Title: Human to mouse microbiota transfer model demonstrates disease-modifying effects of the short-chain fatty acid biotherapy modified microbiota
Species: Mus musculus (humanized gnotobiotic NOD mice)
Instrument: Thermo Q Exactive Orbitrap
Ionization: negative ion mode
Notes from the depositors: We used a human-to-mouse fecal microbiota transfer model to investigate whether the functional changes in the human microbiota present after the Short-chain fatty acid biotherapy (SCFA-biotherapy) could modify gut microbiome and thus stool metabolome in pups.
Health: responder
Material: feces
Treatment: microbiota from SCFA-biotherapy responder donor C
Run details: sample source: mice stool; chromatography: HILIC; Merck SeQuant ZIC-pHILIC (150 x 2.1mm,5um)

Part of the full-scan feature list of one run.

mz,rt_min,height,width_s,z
385.0232,12.27,4.1e5,24,-
356.0586,12.27,2.6e5,18,-
484.8488,12.27,2.5e5,78,-
251.0770,12.28,2.0e6,55,-
94.9804,12.28,1.9e6,5,-
385.0921,12.28,1.5e6,18,1
204.0509,12.28,8.7e5,22,-
333.1455,12.28,5.9e5,15,-
276.0810,12.28,3.9e5,14,-
569.1125,12.28,3.3e5,15,-
298.1050,12.28,3.3e5,9,-
205.0348,12.30,1.0e6,29,-
239.1146,12.30,8.5e5,17,-
176.0562,12.30,4.9e5,22,-
219.0314,12.30,3.0e5,10,-
381.0274,12.31,9.9e5,25,-
259.0706,12.31,6.5e5,15,-
287.1369,12.31,4.5e5,18,-
506.8303,12.31,3.4e5,60,-
132.0664,12.31,3.3e5,21,-
458.1524,12.31,2.5e5,25,-
215.0559,12.33,2.6e6,18,1
181.0174,12.33,9.4e5,17,-
344.1460,12.33,4.7e5,16,-
255.0391,12.33,4.2e5,9,-
268.0451,12.33,3.0e5,16,-
201.0768,12.34,6.6e5,53,-
533.0658,12.34,3.2e5,11,-
145.9785,12.34,2.7e5,93,-
122.0853,12.36,1.7e6,16,-
511.0847,12.36,1.1e6,15,1
293.0880,12.36,4.7e5,106,-
160.0613,12.36,4.6e5,52,-
403.0091,12.36,2.8e5,21,-
291.0724,12.36,2.7e5,37,-
311.1235,12.36,2.5e5,46,-
272.1248,12.37,1.1e6,15,-
210.0773,12.37,6.5e5,35,-
383.0243,12.37,5.8e5,25,-
387.1400,12.37,4.0e5,26,-
171.0409,12.37,3.8e5,28,-
418.1450,12.37,2.9e5,25,-
369.1769,12.37,2.9e5,15,-
181.0606,12.37,2.4e5,8,-
269.0693,12.39,2.7e6,16,-
198.0768,12.39,3.4e5,65,-
253.0340,12.39,2.5e5,37,-
400.8670,12.40,1.6e6,76,-
187.1085,12.40,1.5e6,15,-
200.0562,12.40,1.2e6,53,-
355.1620,12.40,2.7e5,13,-
94.9804,12.42,1.9e6,18,-
233.1027,12.42,1.2e6,47,-
276.1086,12.42,8.7e5,53,-
208.0472,12.42,4.8e5,16,-
440.8590,12.42,4.0e5,56,-
188.0926,12.42,3.9e5,32,-
230.1141,12.42,3.8e5,20,-
344.0984,12.42,2.8e5,33,-
427.1443,12.42,2.8e5,14,-
306.1194,12.43,5.8e5,125,-
209.0906,12.43,3.5e5,14,-
167.9606,12.43,3.1e5,65,-
190.9434,12.43,2.8e5,96,-
396.0515,12.43,2.7e5,10,-
221.0664,12.45,2.8e6,25,-
216.0985,12.45,1.2e6,17,-
237.0612,12.45,5.0e5,65,-
114.0194,12.45,4.7e5,15,-
324.1015,12.45,4.5e5,21,-
341.0982,12.45,3.7e5,30,-
270.0735,12.45,2.7e5,15,-
209.0122,12.45,2.7e5,25,-
240.0508,12.46,5.4e5,20,-
172.0240,12.46,3.6e5,19,-
100.9884,12.46,2.8e5,5,-
220.0723,12.46,2.8e5,38,-
367.0616,12.46,2.5e5,22,-
222.0075,12.48,2.9e5,10,-
185.0122,12.49,1.5e6,15,-
145.9834,12.49,9.8e5,104,-
345.0805,12.49,9.3e5,19,-
283.0679,12.49,4.9e5,13,-
229.9348,12.49,3.3e5,70,-
211.0610,12.49,2.8e5,116,-
200.0674,12.51,2.5e6,18,-
174.0405,12.51,5.6e5,16,-
222.0696,12.51,3.3e5,19,-
242.1140,12.51,2.8e5,21,-
222.0495,12.51,2.6e5,13,-
440.8857,12.51,2.5e5,83,-
180.0775,12.52,2.0e6,23,1
150.0419,12.52,1.4e6,17,-
136.0877,12.52,1.0e6,20,-
203.9969,12.52,4.1e5,20,-
378.8850,12.52,2.9e5,80,-
278.0877,12.54,1.1e6,25,-
137.0352,12.54,5.9e5,25,-
144.9574,12.54,5.0e5,16,-
227.0665,12.54,4.7e5,24,-
242.0515,12.54,4.5e5,19,-
154.0256,12.55,4.6e5,15,-
197.0557,12.55,4.5e5,18,-
227.0045,12.55,4.3e5,15,-
174.9679,12.55,3.2e5,17,-
308.0236,12.55,2.9e5,23,-
200.9837,12.55,2.7e5,17,-
228.0987,12.57,1.2e6,19,-
249.0048,12.57,1.1e6,17,-
304.0490,12.57,7.3e5,14,1
159.0297,12.57,3.2e5,58,-
403.1206,12.58,1.2e6,23,1
158.0820,12.58,1.1e6,37,-
160.0400,12.58,4.3e5,17,-
679.3556,12.58,3.4e5,16,-
192.9808,12.58,2.9e5,15,-
288.9969,12.58,2.6e5,10,-
250.0810,12.58,2.6e5,19,-
240.9760,12.58,2.6e5,13,-
339.0723,12.58,2.6e5,19,-
175.0609,12.60,2.3e6,25,-
163.0610,12.60,1.6e6,28,-
266.0777,12.60,9.7e5,17,-
228.9558,12.60,4.5e5,78,-
132.0300,12.60,3.1e5,12,-
344.0583,12.60,3.0e5,15,-
122.9749,12.60,3.0e5,69,-
322.0997,12.60,2.9e5,21,-
327.0868,12.60,2.8e5,19,-
275.0231,12.60,2.6e5,18,-
487.1026,12.60,2.4e5,21,-
175.0720,12.61,1.4e6,22,-
272.9214,12.61,1.2e6,88,-
202.0600,12.61,6.9e5,25,-
244.0218,12.61,6.8e5,13,-
273.1091,12.61,6.3e5,64,-
284.0148,12.61,2.7e5,19,-
452.3308,12.61,2.5e5,80,-
307.1022,12.61,2.5e5,6,-
168.0775,12.63,7.8e5,16,-
155.0018,12.63,6.9e5,13,-
198.0389,12.63,4.6e5,18,-
226.9994,12.63,4.3e5,15,-
287.1245,12.63,3.9e5,35,-
354.9687,12.63,3.8e5,15,-
162.0184,12.63,3.7e5,22,-
278.0449,12.63,3.4e5,13,-
185.9710,12.63,3.1e5,62,-
257.0776,12.64,8.1e5,31,-
325.9840,12.64,6.3e5,14,-
300.0718,12.64,4.3e5,58,-
182.0126,12.64,4.2e5,14,-
250.9393,12.64,3.9e5,73,-
465.1209,12.64,2.8e5,15,-
159.0409,12.64,2.5e5,16,-
300.1200,12.66,1.2e6,35,1
120.0696,12.66,7.9e5,14,-
304.0660,12.66,6.6e5,21,-
293.1117,12.66,4.7e5,18,-
509.0847,12.66,3.3e5,19,-
208.0610,12.66,2.9e5,4,-
271.1296,12.67,1.6e6,19,-
268.0823,12.67,7.7e5,53,-
213.0386,12.67,4.9e5,29,-
365.9760,12.67,4.5e5,12,-
192.0592,12.67,4.4e5,23,-
431.9477,12.67,3.6e5,15,-
385.1603,12.67,3.3e5,20,-
374.0238,12.67,3.2e5,14,-
176.0926,12.67,2.9e5,15,-
260.0123,12.67,2.8e5,10,-
132.5352,12.67,2.6e5,42,-
203.0670,12.69,1.7e6,19,-
287.0518,12.69,1.3e6,15,-
352.0426,12.69,8.9e5,15,-
190.0718,12.69,4.7e5,41,-
252.0873,12.69,4.5e5,14,-
425.1024,12.69,3.4e5,19,-
298.1051,12.69,2.8e5,47,-
218.1030,12.69,2.7e5,45,-
246.0456,12.69,2.5e5,35,-
114.0641,12.69,2.5e5,5,-
94.9804,12.71,1.9e6,9,-
451.3280,12.71,7.0e5,144,-
286.1880,12.71,4.9e5,19,-
387.0591,12.71,4.6e5,36,-
213.0877,12.71,4.5e5,24,-
321.0281,12.71,3.0e5,15,-
297.1199,12.72,6.3e5,25,-
283.0922,12.72,5.3e5,25,-
281.0876,12.72,4.6e5,24,-
276.0728,12.72,3.9e5,22,-
238.0307,12.72,3.5e5,15,-
262.9070,12.72,3.4e5,96,-
335.1466,12.72,3.0e5,19,-
379.1501,12.72,2.7e5,15,-
245.0428,12.74,2.7e6,20,-
300.0071,12.74,7.8e5,28,-
218.0543,12.74,5.4e5,19,-
213.0071,12.74,5.0e5,36,-
152.0827,12.74,4.9e5,21,-
373.1242,12.74,4.4e5,19,-
225.0492,12.74,4.3e5,16,-
288.0571,12.74,2.7e5,24,-
272.1334,12.74,2.6e5,14,-
370.1252,12.74,2.5e5,26,-
178.0718,12.75,1.8e6,15,-
136.0330,12.75,1.0e6,15,-
267.0253,12.75,4.8e5,18,-
355.1499,12.75,3.5e5,18,-
311.0762,12.75,3.0e5,20,-
340.0637,12.75,2.8e5,24,-
299.0884,12.77,8.7e5,22,-
296.0998,12.78,2.5e6,20,1
199.0282,12.78,9.8e5,23,-
325.1010,12.78,4.7e5,23,-
219.0980,12.78,4.5e5,25,-
324.0702,12.78,2.8e5,43,-
409.2074,12.78,2.4e5,5,-
302.0877,12.80,2.7e6,21,-
398.0742,12.80,1.9e6,25,1
312.9142,12.80,1.2e6,83,-
196.0723,12.80,1.0e6,21,-
268.9240,12.80,8.8e5,73,-
343.1023,12.80,5.4e5,38,-
169.0174,12.80,3.3e5,13,-
156.0777,12.80,3.0e5,15,-
252.1090,12.80,2.6e5,23,-
334.8957,12.81,2.6e6,79,-
122.0245,12.81,1.8e6,15,-
318.0820,12.81,7.4e5,23,-
368.0973,12.81,3.5e5,23,-
339.9997,12.81,3.3e5,26,-
276.0486,12.81,3.1e5,25,-
347.1103,12.81,3.0e5,15,-
270.0606,12.81,2.8e5,46,-
224.0671,12.81,2.8e5,18,-
252.0499,12.81,2.5e5,28,-
234.0355,12.83,1.4e6,26,-
797.1548,12.83,6.4e5,28,1
110.0245,12.83,4.6e5,28,-
129.0556,12.83,3.3e5,15,-
124.0071,12.83,3.1e5,11,-
193.0504,12.83,2.7e5,39,-
405.9710,12.83,2.6e5,11,-
398.5758,12.84,7.4e5,25,-
246.0612,12.84,5.1e5,19,-
94.9804,12.86,1.9e6,7,-
231.0983,12.86,6.6e5,22,-
258.1820,12.86,6.0e5,17,-
188.9948,12.86,4.9e5,12,-
118.0508,12.86,4.9e5,15,-
250.1292,12.86,4.1e5,14,-
144.0300,12.86,3.2e5,28,-
313.0558,12.86,2.7e5,23,-
161.0565,12.86,2.6e5,15,-
513.3281,12.87,5.1e5,137,-
306.0569,12.87,3.9e5,15,-
213.0768,12.87,2.8e5,64,-
126.9048,12.87,2.7e5,21,-
390.0374,12.87,2.7e5,21,-
154.0144,12.89,1.6e6,25,-
162.0769,12.89,1.2e6,15,-
129.0191,12.89,1.2e6,27,-
148.0766,12.89,4.0e5,16,-
317.0790,12.89,2.6e5,5,-
154.0619,12.90,6.0e5,27,-
327.1022,12.90,4.7e5,15,-
303.0909,12.90,3.8e5,16,-
325.0780,12.90,3.4e5,14,-
197.0678,12.90,3.2e5,19,-
284.0755,12.92,1.1e6,57,-
281.0657,12.92,7.7e5,33,-
288.1219,12.92,6.5e5,40,-
193.0713,12.92,6.4e5,26,-
96.9880,12.92,4.7e5,85,-
357.0760,12.92,4.7e5,18,-
102.9897,12.92,2.8e5,110,-
284.0442,12.93,1.7e6,18,-
348.0815,12.93,8.8e5,15,-
185.0122,12.93,8.2e5,14,-
319.1147,12.93,7.4e5,21,-
327.1306,12.93,3.9e5,21,-
370.0623,12.93,3.3e5,19,-
139.0375,12.93,3.2e5,12,-
739.4947,12.93,2.9e5,33,-
151.0398,12.93,2.9e5,29,-
204.0875,12.93,2.6e5,47,-
220.1187,12.95,1.9e6,13,1
307.0961,12.95,6.1e5,19,-
326.0831,12.95,4.9e5,14,-
183.0272,12.95,4.6e5,13,-
99.0449,12.95,4.3e5,15,-
189.0027,12.95,3.0e5,16,-
328.1023,12.95,3.0e5,35,-
158.1184,12.96,1.6e6,13,1
268.0685,12.96,2.6e5,24,-
197.0452,12.98,2.1e6,25,-
152.9956,12.98,1.8e6,14,-
362.1829,12.98,1.7e6,17,1
167.0208,12.98,1.6e6,14,-
304.1021,12.98,1.2e6,14,-
144.1028,12.98,8.7e5,13,-
124.0014,12.98,5.3e5,55,-
203.0516,12.98,4.8e5,15,-
255.0620,12.98,2.6e5,17,-
94.9804,12.99,2.0e6,8,-
267.0720,12.99,1.9e6,25,-
312.0692,12.99,6.8e5,23,-
359.0892,12.99,5.5e5,13,1
410.0629,12.99,3.0e5,15,-
413.9760,12.99,3.0e5,18,-
343.0307,13.01,1.4e6,15,1
206.1030,13.01,5.8e5,15,-
113.0355,13.01,5.7e5,34,-
348.0048,13.01,4.6e5,19,-
356.9033,13.01,4.0e5,75,-
187.0223,13.01,3.9e5,13,-
174.9775,13.01,2.8e5,13,-
308.0122,13.02,1.2e6,16,1
204.0510,13.02,1.1e6,18,-
365.0125,13.02,5.5e5,13,-
132.0664,13.02,5.2e5,14,-
222.0981,13.02,3.2e5,16,-
242.0408,13.04,2.2e6,18,-
212.0755,13.04,2.9e5,21,-
184.0965,13.04,2.5e5,22,-
190.0935,13.05,1.0e6,15,-
282.1084,13.05,8.2e5,27,-
384.1645,13.05,4.5e5,17,-
169.0114,13.05,2.9e5,14,-
151.0610,13.07,4.7e5,15,-
318.0669,13.07,4.6e5,23,-
328.1333,13.07,3.2e5,19,-
186.0768,13.07,2.7e5,28,-
220.0611,13.08,4.9e5,16,-
321.0808,13.08,3.1e5,42,-
296.0865,13.10,8.6e5,22,1
182.9850,13.10,2.8e5,17,-
215.0228,13.10,2.7e5,14,-
386.1294,13.10,2.4e5,26,-
202.0718,13.11,1.9e6,44,1
258.1084,13.11,1.0e6,15,-
229.0826,13.11,7.4e5,88,-
211.0279,13.11,4.1e5,15,-
223.0220,13.11,3.1e5,17,-
492.1818,13.11,3.1e5,16,-
403.1024,13.11,2.7e5,17,-
180.9260,13.11,2.6e5,102,-
234.0978,13.11,2.5e5,36,-
201.0396,13.13,1.5e6,21,-
182.9966,13.13,1.1e6,20,-
242.0665,13.13,1.1e6,50,-
189.9425,13.13,4.8e5,95,-
195.9920,13.13,3.0e5,20,-
427.1453,13.13,2.6e5,19,-
140.9656,13.14,5.9e5,133,-
234.0615,13.14,5.7e5,27,-
275.1084,13.14,4.3e5,20,-
228.0988,13.14,4.3e5,15,-
450.1236,13.14,3.2e5,20,-
295.1035,13.16,8.6e5,34,-
255.0427,13.16,3.8e5,5,-
325.1005,13.16,2.9e5,12,-
159.0661,13.16,2.7e5,48,-
334.0766,13.17,2.1e6,50,-
94.9804,13.17,2.0e6,11,-
222.9146,13.17,6.9e5,116,-
428.1418,13.17,6.4e5,25,-
180.9581,13.17,4.9e5,111,-
181.0612,13.17,3.0e5,28,-
314.1006,13.17,2.7e5,53,-
327.0696,13.17,2.6e5,28,-
356.0588,13.19,6.9e5,20,-
246.9293,13.19,3.0e5,50,-
256.0591,13.20,8.0e5,17,-
202.0355,13.20,4.3e5,36,-
280.1036,13.20,3.5e5,29,-
768.1468,13.20,2.4e5,21,-
164.0387,13.22,7.0e5,16,-
293.0449,13.22,5.1e5,14,-
100.9880,13.22,3.3e5,13,-
322.0929,13.22,2.7e5,20,-
331.1168,13.22,2.7e5,46,-
383.0689,13.23,1.6e6,24,2
411.0572,13.23,1.1e6,17,1
245.1138,13.23,6.9e5,41,-
173.0928,13.23,6.7e5,21,-
433.0384,13.23,4.2e5,14,-
397.1613,13.23,2.7e5,23,-
269.0779,13.23,2.5e5,30,-
306.0915,13.25,5.9e5,21,-
285.1090,13.25,5.7e5,36,-
256.0937,13.25,5.4e5,30,-
340.1133,13.25,5.2e5,35,-
283.0785,13.25,3.1e5,18,-
413.1304,13.27,6.1e5,49,-
279.0719,13.27,2.9e5,41,-
244.0456,13.28,7.0e5,16,-
767.1446,13.28,5.0e5,24,-
